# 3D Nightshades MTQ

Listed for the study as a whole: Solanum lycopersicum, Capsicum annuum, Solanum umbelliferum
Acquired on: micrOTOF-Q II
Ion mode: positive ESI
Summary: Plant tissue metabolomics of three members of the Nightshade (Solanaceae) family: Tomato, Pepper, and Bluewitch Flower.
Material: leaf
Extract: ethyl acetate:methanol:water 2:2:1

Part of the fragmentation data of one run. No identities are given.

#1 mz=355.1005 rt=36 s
163.036 (999) 135.043 (388) 145.027 (314) 164.042 (97) 117.032 (72) 146.036 (50)

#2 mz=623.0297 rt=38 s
540.005 (999) 623.032 (891) 477.989 (467) 558.015 (383) 393.970 (288) 475.992 (224) 455.987 (199) 331.953 (192) 289.945 (190) 415.971 (160) 413.978 (136) 274.932 (132) 351.961 (131) 541.008 (129) 269.937 (98) 287.950 (96) 311.947 (86) 309.952 (78) 267.940 (78) 290.928 (68) 245.938 (68) 352.944 (67) 373.961 (62) 291.941 (59) 247.932 (58) 395.964 (57) 329.957 (54) 125.991 (54) 349.966 (51) 191.954 (50) 371.969 (48) 353.953 (48) 478.983 (48) 250.920 (46) 416.954 (43) 333.942 (42)

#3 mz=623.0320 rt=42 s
540.005 (999) 623.031 (920) 558.015 (384) 477.989 (352) 393.970 (350) 455.986 (218) 475.993 (201) 331.954 (182) 413.975 (179) 289.943 (174) 351.960 (159) 415.970 (146) 541.008 (144) 269.935 (137) 125.990 (109) 287.948 (100) 245.936 (96) 290.928 (94) 457.990 (87) 267.939 (86) 329.957 (86) 309.952 (76) 353.954 (70) 333.948 (69) 274.931 (68) 247.931 (68) 204.973 (67) 559.021 (57) 411.980 (57) 349.963 (55) 373.967 (55) 311.946 (54) 254.927 (53) 291.934 (51) 395.966 (49) 352.948 (44)

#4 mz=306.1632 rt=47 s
163.037 (999) 135.044 (539) 145.028 (213) 117.032 (180) 89.037 (84) 135.113 (79) 130.079 (65) 156.013 (62) 114.103 (59) 146.029 (44)

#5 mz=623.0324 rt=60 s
540.005 (999) 623.032 (909) 558.016 (411) 477.988 (396) 393.971 (263) 475.992 (233) 289.943 (202) 331.952 (200) 455.985 (191) 413.973 (170) 541.008 (167) 351.959 (163) 287.948 (141) 415.970 (134) 269.938 (126) 267.940 (119) 274.930 (112) 290.926 (108) 311.948 (106) 329.959 (104) 245.937 (99) 125.991 (98) 457.981 (89) 291.937 (88) 373.966 (75) 309.951 (73) 247.932 (72) 352.942 (67) 349.961 (64) 353.953 (63) 333.950 (60) 395.958 (55) 416.965 (55) 248.919 (51) 478.985 (51) 254.924 (50)

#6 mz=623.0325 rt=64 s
540.006 (999) 623.031 (866) 477.988 (339) 558.016 (337) 393.969 (238) 475.992 (196) 455.985 (194) 331.953 (177) 351.960 (142) 415.973 (137) 541.009 (128) 413.977 (128) 269.939 (112) 289.945 (109) 290.929 (105) 274.931 (95) 287.947 (85) 329.959 (76) 291.940 (74) 457.984 (73) 245.937 (71) 247.931 (61) 204.974 (59) 478.985 (55) 267.944 (50) 353.955 (50) 125.990 (48) 206.968 (47) 333.949 (47) 373.965 (45) 311.954 (43) 309.957 (43) 227.934 (42) 352.948 (41)

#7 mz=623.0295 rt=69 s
540.004 (999) 623.032 (828) 558.014 (366) 477.987 (347) 475.990 (269) 455.984 (217) 393.970 (215) 331.952 (156) 289.947 (154) 413.975 (149) 415.969 (139) 541.008 (119) 269.938 (113) 287.947 (111) 351.958 (99) 274.932 (95) 329.956 (84) 457.984 (80) 247.935 (77) 125.990 (72) 290.928 (71) 245.938 (68) 309.947 (67) 478.985 (67) 395.963 (66) 373.967 (64) 267.937 (59) 291.939 (55) 229.920 (53) 391.978 (49) 311.946 (47) 352.942 (47) 353.957 (46) 332.943 (45) 186.965 (44) 476.988 (41)

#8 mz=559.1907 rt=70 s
188.069 (999) 146.060 (321) 189.074 (115) 159.088 (63) 144.080 (60) 205.093 (59) 132.075 (41)

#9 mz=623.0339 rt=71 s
540.006 (999) 623.032 (987) 477.990 (406) 558.018 (355) 393.970 (277) 475.992 (234) 455.986 (231) 413.978 (175) 289.943 (164) 541.007 (127) 415.969 (124) 331.954 (123) 269.940 (121) 351.961 (115) 267.940 (96) 457.981 (96) 287.949 (96) 245.938 (87) 247.935 (84) 125.991 (74) 311.949 (72) 290.931 (67) 478.981 (66) 309.955 (65) 246.920 (65) 333.950 (64) 353.951 (63) 248.917 (62) 329.962 (57) 352.953 (57) 274.933 (55) 291.936 (53) 288.932 (52) 373.964 (50) 204.977 (49) 212.915 (48)

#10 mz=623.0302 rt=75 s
540.004 (999) 623.030 (814) 477.986 (407) 558.014 (392) 393.968 (256) 475.991 (205) 455.985 (181) 289.948 (169) 413.974 (163) 331.955 (155) 415.968 (136) 287.949 (129) 457.980 (115) 269.939 (114) 541.006 (113) 351.963 (101) 290.925 (85) 245.938 (78) 309.951 (74) 247.932 (72) 274.932 (60) 246.919 (60) 292.923 (60) 204.971 (57) 311.945 (55) 395.962 (52) 371.967 (52) 329.955 (50) 125.990 (49) 267.941 (45) 414.965 (44) 285.951 (44) 353.955 (44) 291.939 (41) 248.978 (41) 186.961 (41)

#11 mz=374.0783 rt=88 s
163.038 (999) 145.032 (167) 135.042 (138) 164.041 (75) 359.067 (57) 231.026 (50) 173.131 (46) 147.122 (44)

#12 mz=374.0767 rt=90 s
163.038 (999) 135.045 (220) 145.030 (89) 164.042 (88) 255.018 (81) 273.026 (77) 219.004 (74) 185.012 (60) 309.083 (54)

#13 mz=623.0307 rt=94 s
540.005 (999) 623.031 (951) 477.988 (444) 393.971 (265) 558.016 (258) 475.995 (250) 455.986 (197) 331.954 (164) 289.944 (157) 541.008 (156) 413.978 (152) 415.971 (132) 351.961 (113) 269.941 (108) 245.935 (108) 287.948 (101) 457.984 (92) 267.940 (83) 373.966 (77) 125.991 (73) 290.930 (71) 247.933 (71) 309.952 (69) 274.934 (66) 311.948 (64) 288.932 (60) 478.988 (60) 352.942 (54) 332.947 (51) 559.021 (51) 291.940 (47) 329.964 (47) 204.972 (46) 353.955 (45) 395.968 (43) 229.924 (42)

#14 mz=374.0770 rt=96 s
163.037 (999) 145.028 (203) 135.043 (149) 164.041 (108) 146.033 (58) 117.032 (51) 123.085 (48) 194.996 (46) 107.050 (42) 273.031 (42)

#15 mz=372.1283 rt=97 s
163.038 (999) 135.043 (250) 145.025 (229) 164.043 (130) 117.031 (105) 249.020 (54) 121.063 (52) 146.037 (49)

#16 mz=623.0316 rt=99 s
540.004 (999) 623.032 (940) 477.989 (337) 558.016 (317) 393.969 (290) 455.987 (219) 475.994 (213) 331.952 (175) 413.976 (158) 269.938 (136) 415.966 (132) 351.959 (123) 289.944 (115) 541.006 (114) 290.926 (85) 457.982 (85) 291.934 (82) 245.934 (78) 274.933 (77) 287.946 (76) 373.963 (70) 352.947 (69) 247.931 (67) 395.965 (63) 267.940 (58) 371.965 (55) 125.992 (54) 478.984 (53) 353.958 (51) 329.958 (50) 333.948 (47) 416.961 (46) 204.972 (45)

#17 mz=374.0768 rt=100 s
163.037 (999) 145.030 (171) 164.041 (153) 135.043 (132) 236.999 (77) 109.062 (61) 117.034 (60) 255.017 (60) 286.112 (60) 119.086 (56) 212.998 (55) 305.026 (55) 204.985 (51) 215.049 (51) 112.042 (48) 136.041 (48) 243.083 (48) 283.125 (44) 273.019 (43) 316.041 (43) 105.027 (42) 267.039 (42) 303.075 (40) 369.046 (40)

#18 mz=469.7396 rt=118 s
390.178 (999) 460.735 (783) 412.320 (618) 390.679 (442) 430.329 (439) 253.193 (363) 461.236 (359) 413.315 (292) 391.180 (235) 271.209 (194) 431.334 (193) 145.048 (150) 461.735 (131) 157.101 (131) 414.324 (92) 391.686 (88) 432.339 (85) 127.039 (82) 254.198 (78) 469.740 (69) 462.240 (62) 147.116 (54) 272.208 (53)

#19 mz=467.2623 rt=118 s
430.329 (999) 412.320 (990) 390.176 (874) 460.734 (694) 271.203 (465) 253.195 (461) 413.314 (406) 431.332 (317) 461.235 (244) 390.680 (231) 391.183 (175) 127.038 (158) 157.100 (156) 272.204 (143) 432.341 (101) 97.028 (96) 461.736 (94) 145.048 (86) 414.324 (79) 433.254 (78) 452.213 (66) 149.094 (63) 147.117 (61) 109.029 (59) 254.196 (54) 121.104 (46) 211.142 (44) 107.085 (42) 159.116 (42) 383.301 (40)

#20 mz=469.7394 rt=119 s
390.177 (999) 460.734 (620) 412.321 (605) 430.330 (457) 461.236 (424) 390.678 (407) 413.316 (298) 253.195 (292) 431.333 (215) 271.207 (198) 391.186 (187) 145.048 (170) 461.738 (168) 254.201 (94) 157.100 (83) 127.037 (82) 469.736 (73) 255.206 (72) 432.343 (59) 462.233 (56) 452.222 (52) 414.326 (51) 272.209 (50) 147.114 (47) 273.209 (43)

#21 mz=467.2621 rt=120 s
412.321 (999) 390.178 (883) 430.331 (871) 460.736 (620) 413.317 (425) 271.204 (381) 253.195 (339) 390.680 (327) 431.331 (263) 461.233 (191) 272.208 (179) 391.181 (144) 145.049 (112) 127.039 (99) 97.027 (95) 159.116 (80) 433.254 (72) 461.746 (70) 414.325 (69) 383.295 (64) 157.100 (61) 109.099 (56) 428.311 (54) 255.204 (53) 432.338 (52) 133.100 (44) 121.098 (42) 173.131 (42)

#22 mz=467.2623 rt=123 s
390.177 (999) 412.321 (852) 430.329 (841) 460.736 (647) 253.195 (390) 413.318 (325) 271.204 (320) 461.235 (292) 431.333 (272) 390.681 (260) 414.324 (119) 157.101 (94) 145.049 (85) 272.207 (84) 97.028 (83) 127.037 (79) 149.094 (79) 433.257 (77) 432.337 (72) 391.181 (62) 254.199 (59) 461.736 (55) 109.027 (55) 383.292 (55) 133.100 (52) 109.102 (46) 273.215 (46) 415.329 (44) 434.265 (42) 448.333 (41)

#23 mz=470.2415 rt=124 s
390.177 (999) 460.736 (779) 412.319 (576) 430.330 (497) 390.680 (460) 461.236 (335) 253.193 (318) 391.184 (299) 413.319 (205) 271.205 (203) 431.335 (185) 461.737 (171) 272.205 (101) 145.049 (95) 432.338 (87) 157.099 (74) 391.685 (72) 462.236 (70) 414.322 (68) 127.038 (67) 452.218 (55) 428.311 (50) 470.239 (46) 273.219 (45) 254.199 (45) 433.259 (45) 415.333 (44) 97.028 (42) 121.097 (42) 255.205 (40)

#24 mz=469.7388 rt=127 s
390.179 (999) 460.738 (579) 412.321 (532) 430.331 (524) 390.680 (382) 461.237 (375) 413.319 (286) 271.205 (269) 253.196 (253) 431.334 (240) 391.185 (237) 461.742 (202) 432.346 (128) 469.738 (128) 272.204 (113) 391.684 (103) 127.037 (97) 254.198 (75) 145.052 (71) 433.253 (64) 414.335 (60) 147.116 (59) 462.246 (51) 157.099 (49) 273.222 (46) 415.328 (43)

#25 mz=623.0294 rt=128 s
540.007 (999) 623.034 (962) 477.990 (440) 558.018 (408) 393.972 (332) 475.992 (258) 331.954 (212) 289.943 (206) 455.986 (202) 413.979 (188) 415.972 (171) 245.934 (153) 541.008 (152) 269.938 (151) 287.951 (148) 351.964 (118) 290.927 (105) 267.941 (101) 457.982 (93) 303.048 (92) 247.930 (83) 291.938 (80) 274.931 (69) 311.946 (69) 309.956 (61) 329.960 (60) 265.945 (59) 125.988 (58) 206.970 (57) 336.952 (53) 246.920 (52) 333.949 (50) 411.975 (48) 204.976 (47) 353.962 (45)

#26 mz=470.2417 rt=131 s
390.175 (999) 460.736 (737) 430.329 (598) 412.319 (545) 390.679 (498) 461.233 (443) 253.194 (317) 413.314 (241) 391.180 (241) 461.737 (195) 271.203 (191) 431.331 (162) 145.048 (129) 470.236 (110) 414.326 (104) 391.683 (85) 432.342 (83) 97.029 (80) 127.040 (79) 433.257 (69) 157.098 (66) 254.198 (62) 272.211 (60) 383.294 (53) 147.113 (53) 415.330 (46) 149.091 (45) 432.204 (43) 133.099 (42) 462.239 (42)

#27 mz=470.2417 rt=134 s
390.177 (999) 460.735 (707) 412.319 (609) 430.331 (591) 390.679 (487) 461.236 (388) 391.183 (293) 253.196 (227) 413.318 (227) 271.205 (220) 461.738 (182) 431.330 (153) 414.329 (118) 432.341 (114) 145.048 (107) 254.196 (85) 462.239 (78) 391.690 (76) 127.038 (71) 272.207 (58) 470.246 (54) 433.254 (53) 157.100 (50) 121.099 (41)

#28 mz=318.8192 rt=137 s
201.008 (999) 237.029 (915) 127.097 (751) 219.015 (597) 261.028 (542) 279.037 (537) 255.030 (437) 297.026 (432) 158.998 (412) 113.081 (393) 143.010 (348) 211.146 (343) 157.098 (338) 161.131 (318) 185.127 (308) 97.026 (298) 267.114 (298) 273.034 (288) 107.088 (273) 110.014 (273) 159.109 (273) 145.100 (268) 147.124 (268) 213.008 (268) 233.038 (268) 189.012 (253) 195.112 (253) 112.076 (249) 121.108 (249) 187.150 (249) 95.085 (239) 135.098 (229) 160.111 (229) 242.044 (229) 266.113 (229) 149.128 (224)

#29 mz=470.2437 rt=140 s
391.185 (999) 461.743 (634) 391.686 (536) 414.334 (533) 460.734 (484) 432.343 (451) 462.242 (283) 273.221 (251) 461.236 (238) 412.319 (227) 255.209 (226) 415.333 (206) 430.328 (150) 127.037 (141) 145.049 (140) 433.346 (121) 97.028 (120) 161.129 (119) 413.318 (119) 392.187 (116) 470.244 (96) 462.748 (85) 435.276 (76) 274.224 (65) 390.174 (59) 468.734 (57) 147.115 (48) 257.135 (46) 304.052 (43) 253.195 (42) 305.055 (41) 390.678 (40)

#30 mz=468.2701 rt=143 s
430.329 (999) 431.331 (328) 303.048 (151) 127.038 (129) 460.734 (118) 412.323 (103) 432.340 (93) 145.048 (86) 461.228 (80) 304.058 (63) 448.341 (54) 461.744 (53) 414.332 (50) 428.317 (50) 462.241 (45) 97.029 (41)

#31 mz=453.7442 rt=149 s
453.746 (999) 430.329 (744) 414.334 (484) 412.322 (425) 431.333 (408) 428.315 (236) 413.326 (184) 129.057 (135) 445.728 (135) 415.331 (124) 253.199 (118) 251.179 (113) 394.312 (98) 147.065 (93) 432.334 (93) 271.210 (92) 95.085 (84) 163.041 (79) 239.095 (79) 273.195 (77) 133.098 (75) 153.017 (73) 445.244 (69) 127.040 (63) 97.027 (59) 270.244 (59) 334.162 (59) 198.141 (57) 111.043 (55) 118.073 (55) 451.199 (55)

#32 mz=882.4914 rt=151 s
882.492 (999) 866.488 (17) 880.490 (14) 162.126 (13) 864.476 (9) 867.488 (8) 126.127 (7) 865.473 (6) 251.178 (6) 428.317 (6) 253.192 (5) 736.432 (5) 129.053 (5) 124.111 (5)

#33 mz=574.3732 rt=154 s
574.374 (999) 558.379 (60) 126.126 (58) 145.099 (44) 253.196 (38) 572.347 (23) 124.114 (20) 559.387 (20) 571.333 (16) 157.102 (15) 162.124 (14) 159.114 (13) 271.213 (13) 114.090 (12) 251.180 (12) 494.209 (11) 121.101 (9) 570.335 (9) 185.139 (9) 394.297 (9) 155.083 (8) 556.365 (8) 254.201 (8) 558.245 (8) 150.130 (7) 433.254 (7) 152.112 (7) 211.147 (7) 412.323 (6) 195.116 (6) 358.111 (6) 173.133 (6) 323.172 (6) 324.675 (6) 377.050 (6) 143.083 (6)

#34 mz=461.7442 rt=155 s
461.743 (999) 430.327 (509) 414.338 (266) 431.335 (182) 428.315 (154) 429.316 (131) 432.342 (105) 415.339 (102) 271.205 (62) 133.099 (57) 303.133 (56) 453.743 (56) 303.047 (50) 452.735 (47) 253.193 (46) 145.098 (46) 389.170 (42) 126.126 (41) 285.183 (37) 410.309 (36) 380.721 (35) 129.054 (34) 382.178 (34) 412.322 (34) 413.315 (33) 252.229 (31) 381.176 (31) 448.340 (30) 453.239 (30) 269.190 (30) 107.086 (27) 390.180 (26) 416.345 (26) 109.101 (24) 267.167 (23) 389.677 (23)

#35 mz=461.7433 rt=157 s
461.744 (999) 430.329 (249) 414.336 (237) 431.331 (115) 415.342 (88) 429.321 (65) 432.339 (59) 428.313 (54) 453.740 (52) 459.748 (46) 452.736 (46) 251.180 (44) 301.069 (40) 446.326 (37) 269.192 (32) 271.202 (30) 416.343 (27) 145.098 (23) 413.322 (20) 285.191 (19) 390.181 (19) 126.128 (17) 253.190 (17) 380.711 (16) 454.759 (16) 453.228 (16) 396.320 (16) 97.028 (15) 127.037 (15) 129.052 (15) 412.319 (14) 252.185 (13) 303.125 (13) 448.338 (13) 398.342 (13) 382.176 (13)

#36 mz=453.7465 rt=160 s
414.337 (999) 453.746 (735) 415.341 (407) 253.193 (105) 271.205 (67) 416.340 (55) 157.100 (52) 396.323 (51) 430.328 (50) 382.182 (48)

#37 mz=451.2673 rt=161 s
414.334 (999) 415.339 (384) 253.193 (145) 416.340 (56) 271.203 (53) 396.323 (50) 129.054 (44)

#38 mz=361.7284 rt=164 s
253.196 (999) 271.204 (429) 157.099 (317) 254.197 (186) 159.117 (157) 133.101 (129) 197.132 (125) 114.090 (121) 121.100 (119) 147.118 (112) 175.112 (95) 126.127 (87) 171.115 (79) 272.207 (72) 211.147 (70) 129.055 (68) 109.101 (67) 145.097 (52) 107.087 (49) 105.069 (48) 158.102 (47) 127.036 (43) 97.027 (42)

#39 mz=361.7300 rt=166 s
253.195 (999) 271.203 (813) 254.196 (211) 133.099 (184) 147.118 (148) 126.125 (144) 157.098 (144) 121.103 (141) 272.202 (128) 159.117 (122) 145.102 (110) 197.139 (110) 131.083 (99) 129.053 (92) 171.117 (89) 225.156 (86) 120.091 (85) 109.092 (81) 173.132 (62) 85.029 (60) 114.092 (58) 311.869 (54) 107.078 (49) 231.136 (48) 155.091 (46) 177.087 (46) 215.177 (46) 127.042 (45) 91.033 (44)

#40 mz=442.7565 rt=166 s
414.334 (999) 415.338 (332) 253.194 (181) 416.341 (70) 271.207 (70) 396.321 (68) 254.199 (56) 157.098 (41)
